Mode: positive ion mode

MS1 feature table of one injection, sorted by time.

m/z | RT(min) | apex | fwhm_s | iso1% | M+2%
638.587 | 18.13 | 2.7e1 | 5 | - | -
149.021 | 18.13 | 2.4e1 | 12 | - | -
713.521 | 18.13 | 2.3e1 | 3 | - | -
400.748 | 18.14 | 5.1e1 | 8 | - | -
480.691 | 18.14 | 4.8e1 | 5 | - | -
446.765 | 18.14 | 4.2e1 | 4 | - | -
606.625 | 18.14 | 3.0e1 | 4 | - | -
665.571 | 18.14 | 2.8e1 | 8 | - | -
285.888 | 18.15 | 3.9e1 | 5 | - | -
546.643 | 18.15 | 3.6e1 | 5 | - | -
598.628 | 18.15 | 3.0e1 | 8 | - | -
499.676 | 18.15 | 2.8e1 | 4 | - | -
621.600 | 18.15 | 2.6e1 | 4 | - | -
818.456 | 18.15 | 2.3e1 | 4 | - | -
443.762 | 18.16 | 4.5e1 | 6 | - | -
407.748 | 18.16 | 4.0e1 | 4 | - | -
155.968 | 18.16 | 2.9e1 | 6 | - | -
766.481 | 18.16 | 2.3e1 | 4 | - | -
303.870 | 18.16 | 5.6e1 | 5 | - | -
341.809 | 18.16 | 4.7e1 | 4 | - | -
679.568 | 18.16 | 3.0e1 | 5 | - | -
609.626 | 18.16 | 3.0e1 | 5 | - | -
728.527 | 18.16 | 2.6e1 | 6 | - | -
593.612 | 18.16 | 2.6e1 | 4 | - | -
442.759 | 18.17 | 4.5e1 | 6 | - | -
504.672 | 18.17 | 2.4e1 | 3 | - | -
296.874 | 18.18 | 4.7e1 | 4 | - | -
298.870 | 18.19 | 8.7e1 | 6 | - | -
261.853 | 18.19 | 8.3e1 | 6 | - | -
402.748 | 18.19 | 6.1e1 | 7 | - | -
488.741 | 18.19 | 5.2e1 | 16 | - | -
542.648 | 18.19 | 2.9e1 | 8 | - | -
118.947 | 18.19 | 2.8e1 | 5 | - | -
523.690 | 18.19 | 2.3e1 | 5 | - | -
300.868 | 18.20 | 9.5e1 | 5 | - | -
255.852 | 18.20 | 7.1e1 | 17 | - | -
142.994 | 18.20 | 4.2e1 | 4 | - | -
441.766 | 18.20 | 4.2e1 | 5 | - | -
344.815 | 18.20 | 3.9e1 | 3 | - | -
178.989 | 18.20 | 3.7e1 | 13 | - | -
297.080 | 18.20 | 3.1e1 | 6 | - | -
345.897 | 18.20 | 3.0e1 | 4 | - | -
298.864 | 18.21 | 7.4e1 | 10 | - | -
343.809 | 18.21 | 5.0e1 | 17 | - | -
400.742 | 18.21 | 4.9e1 | 6 | - | -
342.810 | 18.21 | 4.8e1 | 10 | - | -
125.967 | 18.21 | 4.5e1 | 5 | - | -
117.935 | 18.21 | 3.7e1 | 47 | - | -
693.564 | 18.21 | 2.4e1 | 7 | - | -
491.728 | 18.22 | 6.0e1 | 8 | - | -
547.639 | 18.22 | 4.0e1 | 6 | - | -
185.986 | 18.22 | 3.8e1 | 6 | - | -
453.784 | 18.22 | 3.4e1 | 8 | - | -
294.869 | 18.22 | 5.0e1 | 5 | - | -
664.560 | 18.22 | 2.8e1 | 3 | - | -
807.460 | 18.22 | 2.4e1 | 5 | - | -
354.840 | 18.22 | 2.3e1 | 5 | - | -
378.834 | 18.23 | 6.2e1 | 5 | - | -
289.885 | 18.23 | 4.7e1 | 8 | - | -
133.976 | 18.23 | 2.9e1 | 9 | - | -
687.553 | 18.23 | 2.7e1 | 4 | - | -
401.742 | 18.24 | 5.9e1 | 7 | - | -
306.890 | 18.24 | 3.7e1 | 7 | - | -
347.901 | 18.24 | 3.6e1 | 4 | - | -
595.621 | 18.24 | 3.4e1 | 4 | - | -
660.565 | 18.24 | 2.6e1 | 9 | - | -
297.875 | 18.25 | 4.4e1 | 5 | - | -
343.893 | 18.25 | 3.3e1 | 12 | - | -
347.811 | 18.25 | 2.8e1 | 5 | - | -
155.970 | 18.25 | 2.7e1 | 3 | - | -
250.856 | 18.25 | 2.6e1 | 3 | - | -
172.957 | 18.25 | 2.6e1 | 11 | - | -
276.891 | 18.25 | 2.6e1 | 6 | - | -
687.575 | 18.25 | 2.3e1 | 4 | - | -
100.957 | 18.25 | 2.3e1 | 7 | - | -
385.837 | 18.26 | 8.3e1 | 9 | - | -
253.855 | 18.26 | 7.2e1 | 6 | - | -
440.753 | 18.26 | 3.2e1 | 4 | - | -
606.627 | 18.26 | 3.0e1 | 4 | - | -
335.816 | 18.26 | 2.6e1 | 6 | - | -
288.888 | 18.26 | 2.3e1 | 6 | - | -
256.857 | 18.27 | 9.1e1 | 4 | - | -
300.870 | 18.27 | 9.0e1 | 11 | - | -
138.975 | 18.27 | 5.8e1 | 5 | - | -
263.865 | 18.27 | 5.6e1 | 10 | - | -
244.870 | 18.27 | 3.7e1 | 7 | - | -
337.814 | 18.27 | 3.3e1 | 6 | - | -
601.627 | 18.27 | 3.1e1 | 9 | - | -
285.840 | 18.27 | 3.0e1 | 4 | - | -
336.814 | 18.27 | 2.8e1 | 14 | - | -
663.574 | 18.27 | 2.5e1 | 7 | - | -
125.964 | 18.27 | 4.7e1 | 11 | - | -
441.758 | 18.27 | 4.2e1 | 5 | - | -
444.753 | 18.27 | 3.6e1 | 4 | - | -
547.654 | 18.27 | 3.3e1 | 5 | - | -
387.840 | 18.27 | 2.9e1 | 3 | - | -
381.838 | 18.28 | 8.2e1 | 46 | - | -
116.968 | 18.28 | 2.5e1 | 5 | - | -
405.752 | 18.29 | 5.7e1 | 11 | - | -
443.761 | 18.29 | 4.6e1 | 5 | - | -
296.873 | 18.29 | 4.0e1 | 11 | - | -
118.944 | 18.29 | 3.3e1 | 12 | - | -
659.562 | 18.29 | 2.4e1 | 2 | - | -
262.860 | 18.29 | 2.4e1 | 6 | - | -
301.854 | 18.30 | 4.7e1 | 10 | - | -
126.965 | 18.30 | 3.1e1 | 8 | - | -
261.862 | 18.32 | 6.9e1 | 8 | - | -
485.742 | 18.32 | 5.8e1 | 16 | - | -
345.809 | 18.32 | 4.0e1 | 15 | - | -
376.844 | 18.32 | 4.0e1 | 6 | - | -
177.057 | 18.32 | 2.6e1 | 5 | - | -
108.964 | 18.32 | 2.5e1 | 7 | - | -
437.761 | 18.32 | 2.3e1 | 4 | - | -
248.859 | 18.33 | 4.8e1 | 3 | - | -
483.753 | 18.33 | 3.8e1 | 5 | - | -
357.836 | 18.33 | 3.1e1 | 6 | - | -
664.582 | 18.33 | 2.4e1 | 4 | - | -
590.648 | 18.33 | 2.3e1 | 4 | - | -
385.839 | 18.33 | 1.0e2 | 20 | - | -
487.748 | 18.33 | 6.2e1 | 7 | - | -
399.746 | 18.33 | 5.6e1 | 15 | - | -
401.751 | 18.33 | 5.6e1 | 4 | - | -
485.748 | 18.33 | 5.0e1 | 4 | - | -
345.894 | 18.33 | 3.3e1 | 3 | - | -
550.651 | 18.33 | 3.2e1 | 17 | - | -
347.811 | 18.33 | 2.8e1 | 11 | - | -
289.890 | 18.33 | 2.7e1 | 6 | - | -
543.645 | 18.33 | 2.5e1 | 10 | - | -
147.933 | 18.34 | 5.9e1 | 16 | - | -
402.747 | 18.34 | 5.1e1 | 6 | - | -
431.745 | 18.34 | 2.6e1 | 4 | - | -
276.884 | 18.35 | 3.2e1 | 9 | - | -
405.747 | 18.36 | 5.1e1 | 14 | - | -
303.869 | 18.36 | 4.6e1 | 4 | - | -
155.967 | 18.36 | 2.9e1 | 7 | - | -
378.837 | 18.37 | 6.6e1 | 6 | - | -
379.838 | 18.37 | 6.5e1 | 24 | - | -
138.974 | 18.37 | 5.4e1 | 10 | - | -
156.968 | 18.37 | 5.4e1 | 10 | - | -
441.762 | 18.37 | 3.3e1 | 5 | - | -
489.750 | 18.38 | 6.7e1 | 4 | - | -
253.854 | 18.38 | 6.3e1 | 7 | - | -
343.815 | 18.38 | 5.1e1 | 8 | - | -
442.765 | 18.38 | 3.4e1 | 4 | - | -
376.830 | 18.38 | 3.2e1 | 5 | - | -
491.747 | 18.38 | 6.1e1 | 6 | - | -
297.084 | 18.38 | 5.0e1 | 9 | - | -
407.749 | 18.38 | 4.0e1 | 6 | - | -
400.744 | 18.38 | 3.6e1 | 6 | - | -
177.054 | 18.38 | 3.3e1 | 22 | - | -
461.737 | 18.38 | 2.4e1 | 6 | - | -
459.732 | 18.38 | 2.4e1 | 4 | - | -
259.855 | 18.39 | 1.0e2 | 5 | - | -
403.742 | 18.39 | 4.8e1 | 4 | - | -
343.808 | 18.39 | 4.4e1 | 4 | - | -
144.968 | 18.39 | 3.3e1 | 4 | - | -
357.821 | 18.39 | 2.4e1 | 4 | - | -
100.961 | 18.40 | 3.4e1 | 5 | - | -
149.025 | 18.40 | 3.0e1 | 13 | - | -
285.844 | 18.41 | 2.4e1 | 6 | - | -
304.849 | 18.42 | 3.1e1 | 5 | - | -
257.851 | 18.43 | 6.5e1 | 7 | - | -
300.864 | 18.43 | 5.9e1 | 5 | - | -
339.813 | 18.43 | 5.7e1 | 19 | - | -
341.817 | 18.43 | 5.2e1 | 5 | - | -
482.728 | 18.43 | 3.8e1 | 10 | - | -
116.951 | 18.43 | 2.4e1 | 3 | - | -
298.863 | 18.44 | 5.4e1 | 2 | - | -
402.752 | 18.44 | 4.3e1 | 5 | - | -
489.744 | 18.44 | 6.8e1 | 25 | - | -
126.970 | 18.44 | 2.9e1 | 3 | - | -
481.730 | 18.44 | 2.6e1 | 5 | - | -
246.864 | 18.45 | 9.7e1 | 6 | - | -
377.841 | 18.45 | 5.7e1 | 21 | - | -
131.930 | 18.45 | 4.2e1 | 9 | - | -
306.886 | 18.45 | 3.1e1 | 4 | - | -
360.826 | 18.45 | 2.4e1 | 3 | - | -
338.813 | 18.46 | 3.3e1 | 11 | - | -
386.836 | 18.47 | 9.6e1 | 32 | - | -
401.747 | 18.47 | 4.7e1 | 4 | - | -
248.859 | 18.47 | 3.1e1 | 4 | - | -
296.865 | 18.47 | 2.7e1 | 6 | - | -
440.768 | 18.47 | 2.4e1 | 7 | - | -
564.648 | 18.47 | 2.3e1 | 4 | - | -
297.868 | 18.48 | 3.3e1 | 6 | - | -
299.870 | 18.48 | 3.2e1 | 6 | - | -
447.780 | 18.48 | 2.6e1 | 4 | - | -
188.977 | 18.48 | 2.6e1 | 5 | - | -
400.738 | 18.48 | 2.3e1 | 3 | - | -
185.984 | 18.49 | 3.4e1 | 19 | - | -
342.813 | 18.49 | 5.5e1 | 33 | - | -
492.734 | 18.49 | 2.8e1 | 7 | - | -
396.750 | 18.50 | 2.3e1 | 5 | - | -
257.854 | 18.51 | 7.0e1 | 5 | - | -
341.812 | 18.51 | 6.2e1 | 14 | - | -
378.839 | 18.51 | 5.0e1 | 14 | - | -
339.810 | 18.51 | 4.6e1 | 3 | - | -
345.896 | 18.51 | 3.6e1 | 19 | - | -
376.836 | 18.51 | 2.8e1 | 3 | - | -
149.937 | 18.52 | 5.3e1 | 9 | - | -
